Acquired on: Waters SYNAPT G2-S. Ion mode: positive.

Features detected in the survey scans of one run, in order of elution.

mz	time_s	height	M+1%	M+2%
180.525	786	4.6e2	-	-
180.505	786	4.5e2	-	-
115.843	786	4.5e2	-	-
180.350	786	4.5e2	-	-
114.045	787	9.6e2	-	-
115.384	787	9.0e2	-	-
115.742	787	7.7e2	-	-
115.622	787	7.7e2	-	-
114.141	787	7.0e2	-	-
182.666	787	5.8e2	-	-
115.806	787	4.8e2	-	-
115.097	787	4.3e2	-	-
180.427	787	4.2e2	-	-
115.667	788	6.2e2	-	-
115.784	788	5.8e2	-	-
180.498	788	5.1e2	-	-
115.461	788	4.4e2	-	-
115.320	788	4.4e2	-	-
115.355	788	4.2e2	-	-
115.655	788	4.1e2	-	-
115.708	789	7.4e2	-	-
180.484	789	5.9e2	-	-
114.006	790	6.5e2	-	-
115.286	790	4.7e2	-	-
180.589	790	4.6e2	-	-
114.181	790	4.2e2	-	-
115.749	792	1.0e3	-	-
182.625	792	6.8e2	-	-
115.718	792	6.7e2	-	-
114.016	792	6.4e2	-	-
114.194	792	5.8e2	-	-
115.830	792	5.5e2	-	-
115.738	792	4.6e2	-	-
115.271	792	4.2e2	-	-
182.741	792	4.1e2	-	-
180.373	792	4.0e2	-	-
426.736	793	8.0e2	-	-
114.116	793	7.2e2	-	-
115.266	793	5.0e2	-	-
113.975	793	4.9e2	-	-
115.897	793	4.0e2	-	-
114.062	795	5.0e2	-	-
115.296	795	4.3e2	-	-
114.201	796	6.1e2	-	-
114.109	796	5.9e2	-	-
115.733	796	5.0e2	-	-
182.785	796	4.6e2	-	-
114.093	796	4.1e2	-	-
114.099	797	5.9e2	-	-
182.733	797	5.1e2	-	-
115.745	797	5.0e2	-	-
114.122	797	4.4e2	-	-
115.800	798	7.0e2	-	-
114.022	798	5.7e2	-	-
114.072	798	4.9e2	-	-
182.680	798	4.7e2	-	-
180.432	798	4.4e2	-	-
115.406	798	4.1e2	-	-
115.768	799	5.3e2	-	-
180.582	799	5.1e2	-	-
182.594	799	4.4e2	-	-
427.234	799	4.2e2	-	-
180.568	799	4.1e2	-	-
115.360	800	5.1e2	-	-
115.756	800	5.0e2	-	-
115.819	800	4.9e2	-	-
115.375	800	4.8e2	-	-
182.755	800	4.4e2	-	-
182.814	800	4.1e2	-	-
114.056	801	7.1e2	-	-
182.549	801	4.5e2	-	-
182.835	801	4.1e2	-	-
115.396	802	4.9e2	-	-
113.986	802	4.2e2	-	-
182.716	803	5.1e2	-	-
114.140	803	4.3e2	-	-
182.775	804	4.3e2	-	-
182.624	805	4.7e2	-	-
180.550	806	7.1e2	-	-
115.689	806	6.1e2	-	-
115.779	806	4.8e2	-	-
115.791	806	4.6e2	-	-
182.657	806	4.6e2	-	-
182.663	808	7.0e2	-	-
115.318	808	5.4e2	-	-
114.071	808	4.6e2	-	-
115.648	808	4.5e2	-	-
114.082	808	4.2e2	-	-
114.088	809	5.2e2	-	-
115.704	809	4.6e2	-	-
182.062	809	4.5e2	-	-
115.734	810	4.5e2	-	-
115.870	810	4.3e2	-	-
115.772	811	5.2e2	-	-
182.898	811	4.6e2	-	-
115.346	811	4.5e2	-	-
114.158	811	4.3e2	-	-
114.098	812	4.9e2	-	-
180.363	812	4.6e2	-	-
115.864	812	4.0e2	-	-
114.034	813	5.3e2	-	-
180.503	813	4.9e2	-	-
118.357	813	4.5e2	-	-
115.845	814	6.2e2	-	-
115.367	814	5.1e2	-	-
115.447	815	4.9e2	-	-
180.435	816	4.4e2	-	-
115.217	816	4.0e2	-	-
182.730	817	6.6e2	-	-
182.613	817	4.3e2	-	-
115.655	818	9.0e2	-	-
114.049	818	8.2e2	-	-
115.712	818	5.1e2	-	-
115.896	818	4.8e2	-	-
115.708	819	4.2e2	-	-
115.721	820	4.9e2	-	-
115.749	820	4.3e2	-	-
115.337	821	4.5e2	-	-
114.034	821	4.2e2	-	-
115.798	823	4.3e2	-	-
255.133	825	4.3e2	-	-
236.151	826	5.5e2	-	-
283.128	827	6.6e2	-	-
115.692	827	5.0e2	-	-
212.237	827	4.1e2	-	-
236.149	829	7.2e2	-	-
313.139	829	6.3e2	-	-
684.199	831	9.6e2	-	-
254.102	833	1.7e3	15	-
759.218	833	1.0e3	-	-
156.065	833	4.8e2	-	-
126.055	835	1.2e3	-	-
760.218	835	1.0e3	51	26
227.110	835	6.2e2	-	-
834.244	836	6.6e2	-	-
758.219	837	1.6e3	-	-
832.238	838	1.6e3	-	-
117.102	838	7.2e2	-	-
285.334	839	4.1e2	-	-
189.178	840	6.3e2	-	-
138.055	840	4.1e2	-	-
833.238	841	1.2e3	84	55
486.501	842	7.5e2	-	-
514.532	847	2.0e3	46	-
570.594	857	4.4e2	26	-
610.186	864	4.6e2	-	-
751.228	865	4.1e2	28	-
686.203	868	8.2e2	-	-
834.241	869	4.7e2	-	-
611.189	870	4.3e2	-	-
551.630	878	6.3e2	-	-
126.055	879	4.5e2	-	-
687.197	879	4.2e2	-	-
550.626	881	1.4e3	-	-
759.224	882	6.9e2	-	-
279.093	883	6.5e2	-	-
686.199	889	9.2e2	-	-
832.239	889	8.1e2	-	-
758.231	893	5.4e2	-	-
686.193	893	5.0e2	-	-
612.184	893	4.5e2	-	-
189.181	893	4.2e2	-	-
762.216	894	4.0e2	-	-
208.169	895	7.2e2	-	-
611.183	895	7.1e2	-	-
834.240	895	5.4e2	-	-
176.874	896	6.0e2	-	-
610.182	898	1.2e3	-	-
760.217	901	8.8e2	66	16
710.205	901	5.4e2	-	-
686.209	902	5.1e2	-	-
536.167	907	4.3e2	-	-
684.200	908	1.7e3	-	-
285.336	908	5.6e2	-	-
687.205	911	4.2e2	-	-
124.086	911	4.1e2	-	-
758.219	914	1.1e3	-	-
760.221	918	7.5e2	47	-
550.630	918	4.6e2	-	-
612.183	926	5.0e2	-	-
124.024	932	4.5e2	-	-
126.055	933	4.0e2	-	-
687.200	935	4.7e2	-	-
514.532	937	1.4e3	-	-
612.179	937	4.8e2	-	-
751.233	944	4.1e2	-	-
759.222	947	7.8e2	-	-
285.336	947	5.4e2	-	-
685.201	951	1.1e3	-	-
285.334	951	6.3e2	-	-
212.237	957	4.0e2	-	-
612.185	961	5.4e2	-	-
686.207	964	6.6e2	-	-
832.236	969	5.6e2	-	-
710.204	976	5.3e2	-	-
176.875	980	6.7e2	-	-
686.204	990	5.7e2	-	-
612.180	990	4.6e2	-	-
751.225	991	4.6e2	-	-
124.087	993	5.4e2	-	-
